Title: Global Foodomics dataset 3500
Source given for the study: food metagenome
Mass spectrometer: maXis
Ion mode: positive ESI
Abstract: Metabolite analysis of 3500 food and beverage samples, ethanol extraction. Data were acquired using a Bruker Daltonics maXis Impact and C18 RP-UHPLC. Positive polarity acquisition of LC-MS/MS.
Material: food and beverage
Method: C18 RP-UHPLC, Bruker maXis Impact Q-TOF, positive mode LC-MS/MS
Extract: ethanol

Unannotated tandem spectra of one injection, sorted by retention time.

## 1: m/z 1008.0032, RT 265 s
strong (>30%): 1008.0023 415.2335
medium (5-30%): 950.9588 905.4525 845.4327 535.3247 422.2378 416.2375 325.1880 318.1819 212.1036 211.1424 183.1482
weak (<5%): 998.4963 951.4536 546.2711 428.2111 394.2409

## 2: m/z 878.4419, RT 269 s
strong (>30%): 428.2130
medium (5-30%): 666.8298 576.2861 575.2842 429.2172 331.1606 323.1707 298.1755 226.1175 185.1645 120.0797
weak (<5%): 430.2196 411.1881 332.1635 280.1641 212.1399 195.1120 183.1471

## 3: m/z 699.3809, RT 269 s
strong (>30%): 699.3769
medium (5-30%): 697.3714 696.8724 696.3644 644.0084 525.2857 481.2644 133.0865
weak (<5%): 177.1143

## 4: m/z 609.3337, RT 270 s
strong (>30%): 230.1122
medium (5-30%): 586.3533 585.3407 403.1955 346.1710 341.2146 328.1640 261.1223 245.1254 231.1171 217.1300 213.1568 213.0852 185.1644 136.0751 70.0667
weak (<5%): 500.2500 306.1405

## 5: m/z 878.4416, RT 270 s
strong (>30%): 428.2137
medium (5-30%): 576.2886 430.2216 429.2174 341.2180 331.1604 323.1711 298.1762 280.1663 226.1174 213.1587 212.1376 185.1632 120.0800
weak (<5%): 667.3322 666.8320 332.1646 181.0967

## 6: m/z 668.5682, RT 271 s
strong (>30%): 622.0282
medium (5-30%): 625.2584 623.0373 540.0096 428.2125 402.1801 274.1174 266.1253 226.1163 213.1615 185.1647 159.0924 110.0713 86.0984
weak (<5%): 548.2510

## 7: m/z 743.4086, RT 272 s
strong (>30%): 743.4022
medium (5-30%): 741.3881 740.8931 740.3928 199.0965 177.1089 133.0841

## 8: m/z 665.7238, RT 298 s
strong (>30%): 622.0294
medium (5-30%): 630.8400 623.0359 540.0060 534.2559 405.2153 355.1593 292.1274 258.1059 249.1597 231.1664 230.1129 136.0747 86.0973

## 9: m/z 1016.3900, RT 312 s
strong (>30%): 990.8992 941.8787 941.2118 731.4525 730.9556 615.8693 441.3069 421.1728 292.1291 258.1084 231.1699 213.1587 197.1277 185.1638 169.1322 136.0743 120.0793 86.0963

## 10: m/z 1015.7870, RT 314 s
strong (>30%): 991.2366 990.8991 990.5648 941.8800 941.5463 731.4511 730.9557 441.3068 421.1718 292.1289 258.1078 231.1694 197.1279 185.1633 169.1331 136.0748 120.0795 86.0961

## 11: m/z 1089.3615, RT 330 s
strong (>30%): 727.8973 727.3997 726.8995
medium (5-30%): 988.5511 935.5583 927.0076 870.4659 566.3370 541.2979 453.2474 395.2621 376.2198 340.1593 296.1960 244.1630 226.1164 213.1565 197.1279

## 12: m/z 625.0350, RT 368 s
strong (>30%): 622.0288
medium (5-30%): 623.0323 540.0059
weak (<5%): 558.0159 477.9887 475.9920 455.9859 393.9693

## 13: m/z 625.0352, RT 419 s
strong (>30%): 622.0290
medium (5-30%): 623.0316 540.0055
weak (<5%): 558.0167 477.9892 475.9923 455.9875 393.9694

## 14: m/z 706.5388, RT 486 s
strong (>30%): 184.0714
medium (5-30%): 665.0583 644.0098 309.2751

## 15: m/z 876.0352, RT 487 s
strong (>30%): 876.0289 309.2766
medium (5-30%): 873.5154 873.0198 872.5157 809.9805 310.2760 177.1142 133.0852

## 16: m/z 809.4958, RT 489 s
strong (>30%): 809.4863 309.2757
medium (5-30%): 807.4788 806.9858 806.4866 310.2798 184.0694 133.0862
weak (<5%): 525.2872

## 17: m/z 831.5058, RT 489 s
strong (>30%): 831.5004 309.2763
medium (5-30%): 829.4979 828.4998 689.6372 575.4996 310.2786 184.0733 133.0851 87.0437
weak (<5%): 690.6475 311.2860 265.2510

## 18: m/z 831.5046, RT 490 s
strong (>30%): 831.5003 309.2780
medium (5-30%): 828.9839 828.4935 689.6522 575.5027 310.2816 133.0862
weak (<5%): 829.4946 829.0373 689.6025 481.2495 265.2512 221.1384

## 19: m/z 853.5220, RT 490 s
strong (>30%): 853.5130 309.2784
medium (5-30%): 851.0054 850.4955 310.2837 177.1104 133.0851 89.0623

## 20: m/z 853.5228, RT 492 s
strong (>30%): 853.5118 309.2780
medium (5-30%): 851.0087 310.2841 133.0837
weak (<5%): 851.5111 765.9612

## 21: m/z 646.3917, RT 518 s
strong (>30%): 646.3871
medium (5-30%): 644.0197 310.2814 309.2773

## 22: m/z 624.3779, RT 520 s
strong (>30%): 622.0288
medium (5-30%): 540.0052
weak (<5%): 624.3777 558.0167 477.9895 475.9933 455.9847 415.9713 393.9700

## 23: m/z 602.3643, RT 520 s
strong (>30%): 602.3636
medium (5-30%): 309.2794
weak (<5%): 310.2825 121.1011

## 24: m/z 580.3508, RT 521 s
strong (>30%): 580.3511
medium (5-30%): 309.2784
weak (<5%): 577.8368 310.2844

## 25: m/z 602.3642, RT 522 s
strong (>30%): 602.3644
medium (5-30%): 309.2765
weak (<5%): 310.2806

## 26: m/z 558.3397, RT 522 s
strong (>30%): 558.3369 309.2768
medium (5-30%): 310.2840
weak (<5%): 555.8334

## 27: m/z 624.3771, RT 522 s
strong (>30%): 622.0292
medium (5-30%): 540.0054
weak (<5%): 558.0166 477.9881 475.9932 455.9869

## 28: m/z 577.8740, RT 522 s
strong (>30%): 309.2766
medium (5-30%): 310.2802 133.0844

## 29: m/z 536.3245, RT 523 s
strong (>30%): 536.3240
medium (5-30%): 310.2793 309.2755

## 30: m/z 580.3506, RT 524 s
strong (>30%): 580.3497
medium (5-30%): 310.2820 309.2786

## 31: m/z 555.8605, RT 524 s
strong (>30%): 310.2802 309.2775

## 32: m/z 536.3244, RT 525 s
strong (>30%): 536.3246 309.2768
medium (5-30%): 310.2859

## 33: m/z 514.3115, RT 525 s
strong (>30%): 514.3112
medium (5-30%): 309.2779
weak (<5%): 310.2796

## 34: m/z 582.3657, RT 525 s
strong (>30%): 582.3665
medium (5-30%): 580.8469 580.3512 558.0157 310.2783 309.2776

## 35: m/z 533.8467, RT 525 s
strong (>30%): 309.2802
medium (5-30%): 310.2844 89.0609

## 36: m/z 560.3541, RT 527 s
strong (>30%): 560.3515
medium (5-30%): 558.8395 558.3334 310.2794 309.2784 107.0822

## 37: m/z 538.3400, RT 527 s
strong (>30%): 538.3414
medium (5-30%): 536.8254 536.3242 310.2799 309.2782

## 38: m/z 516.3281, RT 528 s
strong (>30%): 516.3273
medium (5-30%): 514.8121 514.3121 310.2814 309.2766
weak (<5%): 513.3210

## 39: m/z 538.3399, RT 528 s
strong (>30%): 538.3412
medium (5-30%): 536.8220 365.1068 309.2748 133.0811 89.0603

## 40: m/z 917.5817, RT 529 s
strong (>30%): 917.5862
medium (5-30%): 309.2790

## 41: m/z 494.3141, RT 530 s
strong (>30%): 494.3121
medium (5-30%): 310.2812 309.2764

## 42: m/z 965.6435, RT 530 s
strong (>30%): 965.6387
medium (5-30%): 310.2783 309.2753
weak (<5%): 961.6238 365.1164

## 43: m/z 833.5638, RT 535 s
strong (>30%): 833.5608
medium (5-30%): 830.5420 690.6458 689.6487
weak (<5%): 831.5355 577.5197 575.4912 184.0762

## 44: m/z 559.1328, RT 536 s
strong (>30%): 559.1298
medium (5-30%): 357.0652 301.0582 223.0615
weak (<5%): 358.0665 356.0676 355.0709 300.0638 299.0587 287.0066 286.0080 227.0375 226.0574 225.0612 224.0659

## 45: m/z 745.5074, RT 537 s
strong (>30%): 745.5091
medium (5-30%): 604.5374 603.5363 308.2935 184.0741
weak (<5%): 742.4855 605.5439 306.2758 265.2532

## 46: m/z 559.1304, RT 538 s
strong (>30%): 559.1319
medium (5-30%): 357.0674 301.0572 227.0394 225.0443 223.0595
weak (<5%): 358.0665 356.0679 355.0706 224.0656

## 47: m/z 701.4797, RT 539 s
strong (>30%): 701.4794 184.0718
weak (<5%): 698.4896 601.5284 310.2827

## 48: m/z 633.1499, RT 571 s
strong (>30%): 633.1497
medium (5-30%): 357.0659 356.0686 355.0686 301.0578 299.0591 287.0067 285.0100 225.0598 223.0631
weak (<5%): 373.0959 359.0275 358.0728 300.0637 286.0098 227.0388 226.0434 224.0639

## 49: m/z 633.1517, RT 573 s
strong (>30%): 633.1523
medium (5-30%): 357.0667 355.0685 287.0063 285.0086 225.0590 223.0634
weak (<5%): 373.1098 360.0244 356.0728 301.0583 299.0607 224.0614

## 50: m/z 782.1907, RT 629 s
strong (>30%): 782.1887 184.0724
medium (5-30%): 357.0667 356.0697 355.0722
weak (<5%): 683.5793 661.5967 374.0932 373.0997 371.0995 362.0298 360.0329 358.0781 301.0576 284.8127 225.0596 223.0688 149.0424

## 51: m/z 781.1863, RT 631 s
strong (>30%): 781.1866 184.0721
medium (5-30%): 431.0939 373.0959 361.0223 360.0192 359.0305 357.0671 356.0717 355.0699 299.0602 286.0119 224.0648 223.0649
weak (<5%): 683.5947 371.0988 301.0629 285.0076

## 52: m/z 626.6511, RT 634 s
strong (>30%): 624.0338 623.0306
medium (5-30%): 625.0311 622.0242 559.0212 542.0139 541.0085 478.9867 477.0035 190.9010
weak (<5%): 540.0082 477.9946 455.9927 415.9715 414.9795 393.9718 352.9413 245.9352

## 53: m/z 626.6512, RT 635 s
strong (>30%): 624.0350 623.0307
medium (5-30%): 625.0314 559.0171 541.0085
weak (<5%): 622.0292 560.0098 542.0108 540.0019 479.9873 478.9902 477.9838 416.9729 415.9710 394.9723 393.9655 331.9525 190.9037

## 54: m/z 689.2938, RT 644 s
strong (>30%): 522.3830 521.3816
medium (5-30%): 377.2680 355.2847 327.2516
weak (<5%): 523.3904 378.2732 356.2859 349.2339 328.2546 127.1121

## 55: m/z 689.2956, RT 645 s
strong (>30%): 522.3844 521.3814
medium (5-30%): 523.3888 378.2746 377.2646 355.2830 327.2501 127.1099
weak (<5%): 687.4496 356.2834 349.2388 190.8994 155.1419

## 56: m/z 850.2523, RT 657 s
strong (>30%): 371.0990 359.0269 356.0674 355.0688 299.0614
medium (5-30%): 445.1197 431.0897 430.0854 429.0874 373.0829 372.0972 357.0678 300.0634 297.0838 285.0077 281.0492 225.0418 223.0623

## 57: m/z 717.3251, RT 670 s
strong (>30%): 550.4158 549.4123
medium (5-30%): 551.4201 383.3147 377.2664 355.2852
weak (<5%): 406.3029 405.2982 378.2646 356.2891 155.1403

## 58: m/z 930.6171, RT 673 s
strong (>30%): 930.6191
weak (<5%): 928.6524 823.5497 87.0432

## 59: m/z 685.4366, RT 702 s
strong (>30%): 685.4382
weak (<5%): 683.4396

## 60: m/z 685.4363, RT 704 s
strong (>30%): 685.4360
weak (<5%): 685.2390

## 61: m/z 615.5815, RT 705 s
strong (>30%): 615.5779
weak (<5%): 158.9649

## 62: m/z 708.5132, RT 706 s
strong (>30%): 664.4591 663.4542 608.3953 607.3916 552.3325 551.3279 495.2663
medium (5-30%): 665.4625 609.3984 553.3364 496.2693 439.2020
weak (<5%): 708.5070 705.4758 607.5732 497.2792 496.2155

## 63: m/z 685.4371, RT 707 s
strong (>30%): 685.4366

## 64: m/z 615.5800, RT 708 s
strong (>30%): 615.5796

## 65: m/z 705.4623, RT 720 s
strong (>30%): 705.4659
medium (5-30%): 690.4589 690.1342 649.4255 641.5057 607.3901

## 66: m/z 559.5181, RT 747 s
strong (>30%): 559.5191
weak (<5%): 557.4354

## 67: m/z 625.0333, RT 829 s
strong (>30%): 622.0291
medium (5-30%): 623.0320 540.0063
weak (<5%): 558.0167 477.9887 475.9942 393.9707

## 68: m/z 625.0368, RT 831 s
strong (>30%): 622.0292
medium (5-30%): 623.0318 540.0058
weak (<5%): 558.0173 477.9887 475.9949 393.9698
